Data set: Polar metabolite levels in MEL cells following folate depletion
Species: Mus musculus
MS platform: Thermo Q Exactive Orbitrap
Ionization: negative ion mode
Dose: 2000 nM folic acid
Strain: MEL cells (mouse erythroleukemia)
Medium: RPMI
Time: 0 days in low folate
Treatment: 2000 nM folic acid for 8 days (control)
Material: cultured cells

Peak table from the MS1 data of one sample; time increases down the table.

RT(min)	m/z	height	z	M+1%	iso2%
11.55	241.012	4.7e4	-	-	-
11.55	201.022	4.6e4	-	-	-
11.55	393.050	4.4e4	-	-	-
11.55	157.051	3.5e4	-	-	-
11.55	490.050	2.8e4	-	-	-
11.58	158.945	3.7e4	-	-	-
11.58	288.132	3.5e4	-	-	-
11.58	160.062	3.0e4	-	-	-
11.62	289.069	2.6e5	-	-	-
11.62	103.999	1.4e5	-	-	-
11.62	261.074	1.0e5	-	-	-
11.62	271.058	6.5e4	-	-	-
11.62	189.005	6.5e4	-	-	-
11.62	137.941	5.9e4	-	-	-
11.62	206.031	5.0e4	-	-	-
11.62	197.959	4.4e4	-	-	-
11.62	223.799	4.3e4	-	-	-
11.62	142.999	4.3e4	-	-	-
11.62	136.864	3.9e4	-	-	-
11.62	243.063	3.7e4	-	-	-
11.62	314.967	3.0e4	-	-	-
11.62	440.073	2.8e4	-	-	-
11.66	431.101	2.1e5	1	15	-
11.66	125.900	1.6e5	-	-	-
11.66	149.010	6.7e4	-	-	-
11.66	136.965	6.1e4	-	-	-
11.66	208.935	5.5e4	-	-	-
11.66	212.835	5.3e4	-	-	-
11.66	222.916	4.5e4	-	-	-
11.66	250.948	4.1e4	-	-	-
11.66	166.958	3.3e4	-	-	-
11.66	257.968	3.2e4	-	-	-
11.66	185.119	2.6e4	-	-	-
11.66	170.083	2.6e4	-	-	-
11.66	181.015	2.6e4	-	-	-
11.66	192.920	2.5e4	-	-	-
11.66	152.981	2.3e4	-	-	-
11.70	118.999	3.0e5	-	-	-
11.70	226.997	1.3e5	-	-	-
11.70	252.478	1.2e5	-	-	-
11.70	170.997	7.6e4	-	-	-
11.70	188.940	5.6e4	-	-	-
11.70	294.030	5.3e4	-	-	-
11.70	174.955	5.2e4	-	-	-
11.70	487.203	4.2e4	-	-	-
11.70	238.021	3.6e4	-	-	-
11.70	309.174	3.6e4	-	-	-
11.70	147.067	3.4e4	-	-	-
11.70	432.085	3.3e4	-	-	-
11.70	380.049	3.1e4	-	-	-
11.70	298.915	3.1e4	-	-	-
11.70	364.987	3.1e4	-	-	-
11.70	127.040	3.0e4	-	-	-
11.70	248.974	3.0e4	-	-	-
11.74	243.473	3.5e5	2	23	-
11.74	386.018	2.4e5	1	9	-
11.74	487.952	1.5e5	1	21	-
11.74	132.868	1.2e5	-	-	-
11.74	254.016	6.9e4	-	-	-
11.74	173.958	6.8e4	-	-	-
11.74	521.941	5.7e4	-	-	-
11.74	154.015	5.6e4	-	-	-
11.74	244.471	5.4e4	-	-	-
11.74	501.218	4.8e4	-	-	-
11.74	235.047	4.7e4	-	-	-
11.74	643.121	3.9e4	-	-	-
11.74	194.906	3.6e4	-	-	-
11.74	173.046	3.5e4	-	-	-
11.74	117.056	2.9e4	-	-	-
11.74	221.801	2.8e4	-	-	-
11.74	175.087	2.8e4	-	-	-
11.74	228.933	2.5e4	-	-	-
11.74	221.155	2.4e4	-	-	-
11.78	390.983	3.6e5	1	17	-
11.78	125.900	1.7e5	-	-	-
11.78	300.048	1.4e5	-	-	-
11.78	356.977	1.3e5	-	-	-
11.78	253.003	1.2e5	-	-	-
11.78	209.023	9.0e4	-	-	-
11.78	134.865	7.4e4	-	-	-
11.78	258.922	7.2e4	-	-	-
11.78	338.068	6.4e4	-	-	-
11.78	159.067	6.4e4	-	-	-
11.78	487.967	5.2e4	-	-	-
11.78	288.085	4.7e4	-	-	-
11.78	276.933	4.0e4	-	-	-
11.78	140.979	3.6e4	-	-	-
11.78	233.155	3.4e4	-	-	-
11.78	277.145	3.2e4	-	-	-
11.78	155.072	3.2e4	-	-	-
11.78	242.962	3.1e4	-	-	-
11.78	330.981	3.0e4	-	-	-
11.78	342.096	2.8e4	-	-	-
11.78	182.965	2.7e4	-	-	-
11.78	199.098	2.7e4	-	-	-
11.78	212.003	2.6e4	-	-	-
11.78	175.101	2.5e4	-	-	-
11.82	187.025	1.7e5	-	-	-
11.82	175.032	7.4e4	-	-	-
11.82	125.025	7.0e4	-	-	-
11.82	306.051	5.9e4	-	-	-
11.82	109.041	4.9e4	-	-	-
11.82	355.981	3.7e4	-	-	-
11.82	312.173	3.4e4	-	-	-
11.82	133.087	2.4e4	-	-	-
11.86	98.967	2.8e5	-	-	-
11.86	405.074	1.8e5	-	-	-
11.86	143.035	7.2e4	-	-	-
11.86	152.036	5.2e4	-	-	-
11.86	323.063	4.1e4	-	-	-
11.86	709.125	3.7e4	-	-	-
11.86	336.900	3.7e4	-	-	-
11.90	343.009	4.0e5	1	14	-
11.90	244.953	3.7e5	-	-	-
11.90	236.024	3.3e5	-	-	-
11.90	225.538	1.8e5	-	-	-
11.90	322.931	1.6e5	-	-	-
11.90	655.113	1.1e5	1	31	-
11.90	667.069	8.0e4	-	-	-
11.90	152.535	6.2e4	-	-	-
11.90	671.081	4.6e4	-	-	-
11.90	610.118	4.5e4	-	-	-
11.90	170.978	4.3e4	-	-	-
11.90	116.935	3.8e4	-	-	-
11.90	148.965	3.6e4	-	-	-
11.90	677.096	3.5e4	-	-	-
11.90	669.065	3.4e4	-	-	-
11.93	452.084	4.2e5	1	22	-
11.93	78.959	3.9e5	-	-	-
11.93	617.156	3.7e5	1	19	9
11.93	306.068	3.2e5	-	-	-
11.93	275.089	2.2e5	-	-	-
11.93	308.073	2.0e5	-	-	-
11.93	649.097	1.5e5	1	31	-
11.93	175.017	9.1e4	-	-	-
11.93	636.134	8.4e4	-	-	-
11.93	226.943	8.4e4	-	-	-
11.93	203.057	5.7e4	-	-	-
11.93	304.062	5.5e4	-	-	-
11.93	278.003	4.4e4	-	-	-
11.93	267.037	4.4e4	-	-	-
11.93	326.189	4.1e4	-	-	-
11.93	235.171	3.8e4	-	-	-
11.93	731.107	2.9e4	-	-	-
11.97	312.009	3.6e5	-	-	-
11.97	293.535	2.3e5	2	26	-
11.97	125.900	1.7e5	-	-	-
11.97	278.999	1.6e5	-	-	-
11.97	359.003	1.2e5	-	-	-
11.97	389.986	1.0e5	-	-	-
11.97	276.020	5.1e4	-	-	-
11.97	239.141	4.9e4	-	-	-
11.97	189.041	4.1e4	-	-	-
11.97	235.027	3.9e4	-	-	-
11.97	86.025	3.7e4	-	-	-
11.97	146.025	3.1e4	-	-	-
11.97	133.087	2.3e4	-	-	-
12.01	496.990	3.5e5	-	-	-
12.01	210.034	1.2e5	-	-	-
12.01	338.006	1.1e5	-	-	-
12.01	566.029	8.3e4	-	-	-
12.01	558.041	7.8e4	-	-	-
12.01	262.954	6.5e4	-	-	-
12.01	577.019	6.5e4	-	-	-
12.01	101.061	6.4e4	-	-	-
12.01	138.988	5.6e4	-	-	-
12.01	377.014	4.9e4	-	-	-
12.01	263.005	4.9e4	-	-	-
12.01	673.159	4.3e4	-	-	-
12.01	258.976	3.6e4	-	-	-
12.01	173.083	3.6e4	-	-	-
12.01	226.182	3.6e4	-	-	-
12.01	160.026	2.9e4	-	-	-
12.01	113.061	2.6e4	-	-	-
12.01	212.003	2.5e4	-	-	-
12.01	164.940	2.4e4	-	-	-
12.05	275.018	4.6e5	-	-	-
12.05	261.074	3.7e5	1	11	-
12.05	270.940	2.8e5	-	-	-
12.05	287.954	2.4e5	-	-	-
12.05	209.977	2.4e5	-	-	-
12.05	281.016	2.0e5	-	-	-
12.05	366.929	1.7e5	-	-	-
12.05	232.011	1.3e5	-	-	-
12.05	289.950	1.3e5	-	-	-
12.05	132.995	7.6e4	-	-	-
12.05	290.947	6.9e4	-	-	-
12.05	144.946	6.7e4	-	-	-
12.05	482.934	6.6e4	-	-	-
12.05	211.972	6.2e4	-	-	-
12.05	518.958	5.2e4	-	-	-
12.05	365.932	4.6e4	-	-	-
12.05	393.050	3.8e4	-	-	-
12.05	74.994	3.1e4	-	-	-
12.07	501.936	1.5e5	-	-	-
12.09	259.951	2.3e5	-	-	-
12.09	493.947	2.1e5	1	41	-
12.09	252.961	1.9e5	-	-	-
12.09	200.994	1.9e5	-	-	-
12.09	240.978	1.3e5	-	-	-
12.09	512.926	1.3e5	-	-	-
12.09	229.047	1.2e5	-	-	-
12.09	267.439	1.0e5	-	-	-
12.09	542.891	1.0e5	-	-	-
12.09	158.926	1.0e5	-	-	-
12.09	542.929	9.5e4	-	-	-
12.09	348.918	8.9e4	-	-	-
12.09	269.943	8.0e4	-	-	-
12.09	526.913	6.9e4	-	-	-
12.09	314.947	6.3e4	-	-	-
12.09	417.024	6.1e4	-	-	-
12.09	526.928	5.8e4	-	-	-
12.09	110.970	4.7e4	-	-	-
12.09	586.937	3.9e4	-	-	-
12.09	502.437	3.6e4	-	-	-
12.09	424.979	3.4e4	-	-	-
12.09	200.987	3.1e4	-	-	-
12.09	94.965	3.0e4	-	-	-
12.09	150.939	2.7e4	-	-	-
12.09	445.018	2.6e4	-	-	-
12.13	414.973	2.4e5	-	-	-
12.13	111.020	1.4e5	-	-	-
12.13	359.990	1.3e5	-	-	-
12.13	535.885	1.1e5	-	-	-
12.13	392.905	5.6e4	-	-	-
12.13	252.915	5.4e4	-	-	-
12.13	523.917	4.2e4	-	-	-
12.13	472.979	3.0e4	-	-	-
12.13	257.968	2.7e4	-	-	-
12.17	415.957	5.3e5	-	-	-
12.17	174.938	1.2e5	-	-	-
12.17	398.957	1.1e5	-	-	-
12.17	264.943	1.0e5	-	-	-
12.17	429.950	9.3e4	-	-	-
12.17	335.991	8.5e4	-	-	-
12.17	304.983	7.2e4	-	-	-
12.17	437.926	7.0e4	-	-	-
12.17	362.052	6.3e4	-	-	-
12.17	324.033	5.9e4	-	-	-
12.17	194.937	5.9e4	-	-	-
12.17	320.978	5.8e4	-	-	-
12.17	270.926	5.6e4	-	-	-
12.17	500.964	5.0e4	-	-	-
12.17	136.965	3.4e4	-	-	-
12.17	99.020	3.1e4	-	-	-
12.17	270.977	2.8e4	-	-	-
12.21	259.023	5.5e5	-	-	-
12.21	85.030	3.2e5	-	-	-
12.21	302.967	2.3e5	-	-	-
12.21	376.937	1.7e5	-	-	-
12.21	678.991	1.4e5	-	-	-
12.21	169.493	1.3e5	-	-	-
12.21	142.981	9.9e4	-	-	-
12.21	282.954	7.8e4	-	-	-
12.21	380.959	6.7e4	-	-	-
12.21	306.999	6.6e4	-	-	-
12.21	241.012	6.5e4	-	-	-
12.21	90.028	4.4e4	-	-	-
12.21	158.935	3.7e4	-	-	-
12.21	135.045	3.4e4	-	-	-
12.21	84.749	3.1e4	-	-	-
12.21	160.062	3.0e4	-	-	-
12.21	91.040	2.8e4	-	-	-
12.25	436.958	4.6e5	-	-	-
12.25	290.968	3.4e5	-	-	-
12.25	98.956	2.8e5	-	-	-
12.25	196.924	2.6e5	-	-	-
12.25	138.971	1.8e5	-	-	-
12.25	264.953	1.2e5	-	-	-
12.25	409.044	8.8e4	-	-	-
12.25	211.002	5.9e4	-	-	-
12.25	376.947	4.7e4	-	-	-
12.25	97.960	3.9e4	-	-	-
12.25	164.984	2.9e4	-	-	-
12.28	87.009	4.5e5	-	-	-
12.28	212.990	3.7e5	-	-	-
12.28	375.039	3.5e5	-	-	-
12.28	217.017	2.8e5	-	-	-
12.28	118.942	2.7e5	-	-	-
12.28	391.034	2.3e5	-	-	-
12.28	152.918	1.6e5	-	-	-
12.28	458.939	1.4e5	-	-	-
12.28	216.910	1.3e5	-	-	-
12.28	191.089	1.0e5	-	-	-
12.28	216.020	8.1e4	-	-	-
12.28	390.038	7.7e4	-	-	-
12.28	154.999	6.6e4	-	-	-
12.28	374.043	6.5e4	-	-	-
12.28	363.037	6.0e4	-	-	-
12.28	138.981	5.4e4	-	-	-
12.28	336.329	4.4e4	-	-	-
12.28	232.989	3.8e4	-	-	-
12.28	133.087	3.6e4	-	-	-
12.32	213.002	2.4e5	-	-	-
12.32	246.978	1.6e5	-	-	-
12.32	231.000	1.3e5	-	-	-
12.32	228.967	1.2e5	-	-	-
12.32	463.006	1.1e5	-	-	-
12.32	310.970	7.6e4	-	-	-
12.32	107.934	7.2e4	-	-	-
12.32	240.486	6.0e4	-	-	-
12.32	268.960	4.1e4	-	-	-
12.32	501.444	3.2e4	-	-	-
12.32	185.119	2.8e4	-	-	-
12.36	191.033	1.3e5	-	-	-
12.36	191.003	9.9e4	-	-	-
12.36	259.459	9.6e4	-	-	-
12.36	129.093	6.8e4	-	-	-
12.36	214.987	4.8e4	-	-	-
12.36	187.098	4.7e4	-	-	-
12.36	140.036	4.7e4	-	-	-
12.36	93.035	4.2e4	-	-	-
12.36	130.999	4.1e4	-	-	-
12.36	147.067	3.4e4	-	-	-
12.36	84.022	3.0e4	-	-	-
12.36	382.954	2.6e4	-	-	-
12.40	503.947	4.2e5	-	-	-
12.40	371.976	3.2e5	-	-	-
12.40	183.997	2.3e5	-	-	-
12.40	191.107	1.8e5	-	-	-
12.40	519.925	1.4e5	-	-	-
12.40	252.469	1.4e5	-	-	-
12.40	450.950	1.4e5	1	25	-
12.40	191.092	1.2e5	-	-	-
12.40	205.036	1.1e5	-	-	-
12.40	260.475	9.2e4	-	-	-
12.40	505.949	6.9e4	-	-	-
12.40	462.068	6.1e4	-	-	-
12.40	266.947	6.1e4	-	-	-
12.40	250.987	5.2e4	-	-	-
12.40	521.958	4.8e4	-	-	-
12.40	212.835	4.5e4	-	-	-
12.40	449.953	3.8e4	-	-	-
12.40	234.984	3.5e4	-	-	-
12.40	221.083	3.5e4	-	-	-
12.40	110.036	2.7e4	-	-	-
12.40	117.056	2.4e4	-	-	-
12.40	72.993	2.4e4	-	-	-
12.44	191.030	4.2e5	-	-	-
12.44	365.038	2.6e5	-	-	-
12.44	503.962	1.9e5	-	-	-
12.44	537.936	1.6e5	-	-	-
12.44	541.908	8.5e4	-	-	-
12.44	191.038	7.7e4	-	-	-
12.44	230.530	5.1e4	-	-	-
12.44	500.952	3.6e4	-	-	-
12.44	176.937	3.5e4	-	-	-
12.44	118.051	2.7e4	-	-	-
12.48	301.532	1.7e5	-	-	-
12.48	105.936	1.5e5	-	-	-
12.48	71.014	8.9e4	-	-	-
12.48	112.041	4.9e4	-	-	-
12.48	233.031	3.8e4	-	-	-
12.48	155.072	2.9e4	-	-	-
12.48	112.936	2.7e4	-	-	-
12.48	141.067	2.4e4	-	-	-
12.52	125.900	1.6e5	-	-	-
12.52	626.056	4.3e4	-	-	-
12.52	191.041	4.1e4	-	-	-
12.52	141.020	2.5e4	-	-	-
12.52	172.099	2.5e4	-	-	-
12.56	367.053	3.2e5	1	16	-
12.56	133.015	3.1e5	-	-	-
12.56	121.030	2.3e5	-	-	-
12.56	351.058	2.3e5	-	-	-
12.56	385.064	6.5e4	-	-	-
12.56	322.046	6.3e4	-	-	-
12.56	265.021	4.9e4	-	-	-
12.56	168.013	3.9e4	-	-	-
12.56	129.039	3.8e4	-	-	-
12.56	136.964	2.4e4	-	-	-
12.56	248.974	2.4e4	-	-	-
12.56	221.155	2.3e4	-	-	-
12.58	500.973	6.3e4	-	-	-
12.60	399.012	1.4e5	-	-	-
12.60	174.948	4.7e4	-	-	-
12.60	223.799	3.9e4	-	-	-
12.60	199.002	3.9e4	-	-	-
12.60	126.020	3.4e4	-	-	-
12.60	307.081	3.2e4	-	-	-
12.60	175.062	3.1e4	-	-	-
12.64	319.032	7.4e4	-	-	-
12.64	131.083	5.2e4	-	-	-
12.64	160.062	2.9e4	-	-	-
12.64	173.119	2.4e4	-	-	-
12.67	72.970	4.1e4	-	-	-
12.67	102.020	3.9e4	-	-	-
12.67	72.993	3.8e4	-	-	-
12.67	116.935	3.5e4	-	-	-
12.67	257.926	3.4e4	-	-	-
12.67	174.963	3.0e4	-	-	-
12.67	221.083	3.0e4	-	-	-
12.67	277.146	2.5e4	-	-	-
12.71	388.946	2.3e5	-	-	-
12.71	198.955	1.7e5	-	-	-
12.71	429.022	7.3e4	-	-	-
12.71	253.003	6.1e4	-	-	-
12.71	214.834	6.0e4	-	-	-
12.71	94.978	4.5e4	-	-	-
12.71	308.979	4.2e4	-	-	-
